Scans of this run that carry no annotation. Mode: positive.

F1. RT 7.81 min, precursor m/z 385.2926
ProductMz | 184.0726 | 324.3253 | 385.2929
RelativeIntensity | 1247 | 342 | 10000

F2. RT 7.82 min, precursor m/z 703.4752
ProductMz | 184.0735 | 335.2193 | 336.2220 | 337.2270 | 391.2457 | 392.2485 | 393.2519 | 603.5372 | 615.4238 | 701.4583 | 703.4756
RelativeIntensity | 481 | 1810 | 386 | 60 | 1192 | 251 | 62 | 71 | 55 | 164 | 10000

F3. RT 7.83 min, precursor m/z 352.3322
ProductMz | 83.0518 | 292.2999 | 293.3033 | 352.3313
RelativeIntensity | 850 | 10000 | 1934 | 3384

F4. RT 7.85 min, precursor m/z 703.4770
ProductMz | 184.0720 | 185.0740 | 335.2183 | 336.2262 | 337.2238 | 391.2453 | 392.2444 | 575.4951 | 576.5117 | 602.5256 | 603.5403 | 604.5441 | 700.4578 | 701.4590 | 703.4756
RelativeIntensity | 1136 | 111 | 1346 | 188 | 117 | 916 | 178 | 138 | 99 | 195 | 285 | 155 | 97 | 1257 | 10000

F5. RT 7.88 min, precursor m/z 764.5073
ProductMz | 149.1327 | 184.0730 | 185.0755 | 239.2363 | 269.1756 | 275.2010 | 282.2788 | 313.2741 | 314.2785 | 349.2366 | 467.3707 | 468.3788 | 507.4054 | 508.4081 | 547.4349 | 548.4413 | 569.4532 | 587.4675 | 588.4714 | 589.4767 | 605.4791 | 606.4835 | 607.4881 | 609.4493 | 630.4148 | 728.4857 | 746.4935 | 761.5874
RelativeIntensity | 528 | 10000 | 1334 | 582 | 651 | 2040 | 441 | 2117 | 622 | 822 | 2161 | 822 | 8105 | 3306 | 1361 | 592 | 874 | 6509 | 2700 | 512 | 4338 | 1875 | 463 | 556 | 925 | 512 | 544 | 931

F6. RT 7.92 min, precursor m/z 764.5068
ProductMz | 81.0714 | 95.0871 | 184.0728 | 185.0766 | 186.0780 | 239.2369 | 257.1900 | 275.2014 | 313.2747 | 349.2413 | 350.2436 | 467.3752 | 468.3778 | 507.4056 | 508.4057 | 547.4337 | 548.4436 | 549.4394 | 569.4600 | 578.3955 | 587.4680 | 588.4737 | 605.4811 | 606.4778 | 607.4771 | 623.4288 | 728.4891 | 761.5908
RelativeIntensity | 355 | 331 | 10000 | 1287 | 337 | 351 | 323 | 1345 | 1203 | 582 | 320 | 2120 | 584 | 2455 | 657 | 2386 | 986 | 436 | 781 | 319 | 4731 | 1942 | 2842 | 962 | 341 | 349 | 544 | 688

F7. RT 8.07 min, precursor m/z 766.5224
ProductMz | 184.0737 | 185.0758 | 239.2355 | 259.2014 | 277.2139 | 278.2178 | 313.2762 | 314.2753 | 335.2617 | 338.2679 | 351.2519 | 467.3732 | 468.3760 | 507.4056 | 547.4363 | 587.4668 | 589.4841 | 590.4865 | 605.4816 | 607.4976 | 608.3936 | 608.4979 | 609.3926 | 609.4508 | 610.4475 | 611.4640 | 629.4808 | 630.4811
RelativeIntensity | 4956 | 1525 | 745 | 793 | 2959 | 685 | 1569 | 806 | 1040 | 1533 | 1218 | 10000 | 2646 | 2119 | 776 | 853 | 5044 | 1890 | 723 | 3591 | 1010 | 1486 | 732 | 2625 | 862 | 1421 | 3010 | 1014

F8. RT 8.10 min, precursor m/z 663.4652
ProductMz | 124.9985 | 184.0722 | 185.0769 | 521.4127 | 622.0349 | 663.4659
RelativeIntensity | 138 | 4451 | 185 | 180 | 195 | 10000

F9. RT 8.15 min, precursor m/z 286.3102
ProductMz | 284.3318 | 286.3073
RelativeIntensity | 10000 | 1260

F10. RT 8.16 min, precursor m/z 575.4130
ProductMz | 81.0708 | 130.0860 | 184.0724 | 263.0600 | 337.2003 | 430.1854 | 504.3501 | 572.0338 | 575.4120
RelativeIntensity | 353 | 380 | 550 | 403 | 563 | 476 | 696 | 376 | 10000

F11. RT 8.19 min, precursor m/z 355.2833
ProductMz | 81.0713 | 263.2376 | 317.1791 | 335.1898 | 355.2806
RelativeIntensity | 296 | 226 | 1126 | 1782 | 10000

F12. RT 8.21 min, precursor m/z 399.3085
ProductMz | 175.0165 | 184.0731 | 193.0289 | 231.0787 | 311.2971 | 399.3087
RelativeIntensity | 1097 | 865 | 182 | 896 | 220 | 10000

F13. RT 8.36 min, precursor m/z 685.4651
ProductMz | 184.0720 | 317.2107 | 335.2177 | 336.2242 | 373.2363 | 374.2348 | 391.2469 | 392.2460 | 545.4166 | 682.4367 | 683.4419 | 685.4652
RelativeIntensity | 349 | 182 | 2052 | 461 | 395 | 127 | 1227 | 318 | 133 | 157 | 714 | 10000

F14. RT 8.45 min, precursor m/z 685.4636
ProductMz | 184.0730 | 353.2667 | 354.2705 | 391.2393 | 682.4417 | 683.4459 | 685.4636
RelativeIntensity | 345 | 2064 | 550 | 153 | 391 | 435 | 10000

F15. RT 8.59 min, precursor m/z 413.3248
ProductMz | 86.0958 | 125.0018 | 184.0694 | 185.0797 | 315.1626 | 317.1810 | 333.1727 | 335.1905 | 337.2034 | 351.1817 | 413.3245
RelativeIntensity | 390 | 577 | 504 | 454 | 583 | 1111 | 1708 | 1309 | 429 | 933 | 10000

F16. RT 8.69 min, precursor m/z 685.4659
ProductMz | 184.0737 | 335.2297 | 335.2611 | 351.2151 | 391.2559 | 407.2435 | 408.2394 | 682.4188 | 683.4133 | 683.4500 | 685.4652
RelativeIntensity | 133 | 172 | 198 | 964 | 235 | 428 | 157 | 135 | 178 | 405 | 10000

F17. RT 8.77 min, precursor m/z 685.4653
ProductMz | 317.2094 | 318.2113 | 335.2190 | 336.2238 | 337.2225 | 351.2535 | 369.2654 | 373.2379 | 374.2411 | 391.2471 | 392.2473 | 683.4518 | 685.4650
RelativeIntensity | 334 | 63 | 1650 | 318 | 52 | 55 | 50 | 318 | 85 | 964 | 148 | 256 | 10000

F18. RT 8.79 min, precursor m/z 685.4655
ProductMz | 317.2088 | 318.2175 | 335.2198 | 336.2155 | 351.2130 | 353.2280 | 373.2358 | 391.2445 | 392.2440 | 683.4496 | 685.4644
RelativeIntensity | 166 | 55 | 620 | 56 | 58 | 50 | 71 | 382 | 125 | 355 | 10000

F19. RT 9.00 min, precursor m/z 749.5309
ProductMz | 95.0870 | 109.1013 | 121.1011 | 135.1138 | 184.0729 | 219.1720 | 239.2368 | 265.2529 | 277.2164 | 302.2466 | 304.2645 | 313.2737 | 320.2622 | 339.2888 | 575.5044 | 577.5198 | 578.5230 | 579.5283 | 589.4799 | 595.4720 | 605.5567 | 611.4659 | 612.4702
RelativeIntensity | 302 | 472 | 389 | 320 | 3113 | 377 | 688 | 760 | 596 | 420 | 649 | 495 | 406 | 573 | 310 | 10000 | 3955 | 664 | 397 | 655 | 348 | 2996 | 749

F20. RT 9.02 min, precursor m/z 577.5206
ProductMz | 104.1077 | 125.0000 | 184.0731 | 185.0763 | 258.1099 | 397.3691 | 562.4250 | 577.5181
RelativeIntensity | 2170 | 345 | 10000 | 444 | 356 | 402 | 770 | 969

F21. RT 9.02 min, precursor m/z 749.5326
ProductMz | 121.1021 | 184.0729 | 239.2366 | 265.2545 | 277.2180 | 304.2633 | 313.2734 | 314.2790 | 339.2891 | 507.4102 | 577.5201 | 578.5214 | 579.5230 | 589.4796 | 605.5480 | 611.4689 | 612.4688 | 728.5148 | 729.5267
RelativeIntensity | 319 | 4036 | 547 | 496 | 485 | 742 | 746 | 436 | 580 | 364 | 10000 | 4446 | 992 | 504 | 586 | 1515 | 585 | 348 | 305

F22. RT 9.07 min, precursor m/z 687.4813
ProductMz | 184.0768 | 335.2137 | 351.2125 | 391.2480 | 407.2435 | 525.3827 | 684.4537 | 685.4628 | 687.4807
RelativeIntensity | 273 | 186 | 531 | 112 | 275 | 118 | 266 | 1672 | 10000

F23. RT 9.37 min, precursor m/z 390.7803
ProductMz | 79.0542 | 81.0697 | 86.0988 | 95.0871 | 105.0695 | 107.0847 | 109.1024 | 119.0889 | 121.1016 | 124.9995 | 131.0869 | 133.0994 | 135.1138 | 145.1004 | 147.1160 | 157.0997 | 159.1160 | 161.1284 | 173.1316 | 184.0727 | 185.0738
RelativeIntensity | 384 | 370 | 558 | 442 | 406 | 334 | 446 | 428 | 518 | 1367 | 656 | 395 | 384 | 1606 | 522 | 725 | 986 | 312 | 316 | 10000 | 337

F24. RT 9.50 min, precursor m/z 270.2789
ProductMz | 70.0694 | 83.0888 | 84.0825 | 196.2059 | 238.2477 | 252.2678 | 270.2774
RelativeIntensity | 476 | 822 | 907 | 337 | 364 | 1531 | 10000

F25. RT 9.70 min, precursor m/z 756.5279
ProductMz | 120.9661 | 164.0081 | 184.0731 | 185.0756 | 595.4729 | 599.5021 | 615.4993 | 617.4538 | 618.4579 | 715.4327
RelativeIntensity | 481 | 1148 | 10000 | 563 | 683 | 324 | 529 | 1218 | 474 | 645

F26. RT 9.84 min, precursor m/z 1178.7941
ProductMz | 146.9819 | 184.0730 | 185.0763 | 595.4705 | 617.4532 | 618.4571 | 741.4466 | 742.4510 | 778.5374 | 779.5405 | 780.5430 | 800.5192 | 801.5234 | 802.5255
RelativeIntensity | 894 | 10000 | 612 | 353 | 1426 | 571 | 1786 | 827 | 4978 | 2374 | 660 | 7173 | 3062 | 872

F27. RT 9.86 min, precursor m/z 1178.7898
ProductMz | 146.9814 | 184.0731 | 185.0760 | 595.4735 | 617.4543 | 618.4585 | 741.4455 | 742.4481 | 778.5377 | 779.5414 | 780.5450 | 800.5197 | 801.5232 | 802.5257
RelativeIntensity | 856 | 10000 | 558 | 318 | 1362 | 515 | 1890 | 719 | 4941 | 2183 | 510 | 6528 | 2893 | 811

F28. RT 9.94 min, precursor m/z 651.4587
ProductMz | 184.0750 | 298.2678 | 317.2068 | 335.2562 | 373.2364 | 649.4388 | 651.4596
RelativeIntensity | 376 | 310 | 399 | 221 | 257 | 215 | 10000

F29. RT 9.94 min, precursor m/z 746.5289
ProductMz | 109.1037 | 115.0773 | 117.0916 | 118.0856 | 175.1338 | 184.0726 | 186.1237 | 195.0032 | 233.1731 | 239.2353 | 262.2520 | 265.2495 | 313.1966 | 313.2727 | 331.2141 | 339.2869 | 389.2525 | 447.2879 | 505.3383 | 563.3839 | 571.4672 | 577.5214 | 578.5170 | 602.5020 | 603.5278 | 604.5361 | 679.4615 | 737.5070
RelativeIntensity | 795 | 839 | 1589 | 939 | 1026 | 4019 | 663 | 770 | 1152 | 933 | 1239 | 958 | 789 | 2015 | 701 | 770 | 939 | 1615 | 1621 | 870 | 2830 | 10000 | 2115 | 714 | 1214 | 870 | 1114 | 732

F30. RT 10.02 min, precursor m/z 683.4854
ProductMz | 184.0725 | 185.0747 | 335.2596 | 336.2597 | 340.3594 | 341.3652 | 349.2349 | 350.2364 | 405.2614 | 406.2636 | 545.4573 | 546.4579 | 683.4858
RelativeIntensity | 1561 | 95 | 128 | 68 | 82 | 92 | 1009 | 125 | 468 | 118 | 136 | 75 | 10000

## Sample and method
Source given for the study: food metagenome
Acquired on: maXis
Material: food
Method: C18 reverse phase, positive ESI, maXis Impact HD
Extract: ethanol-water
Project: GFOP - Food - Plate1-26;28
Tags: Food, Global FoodOmics, GFOP, Beverage
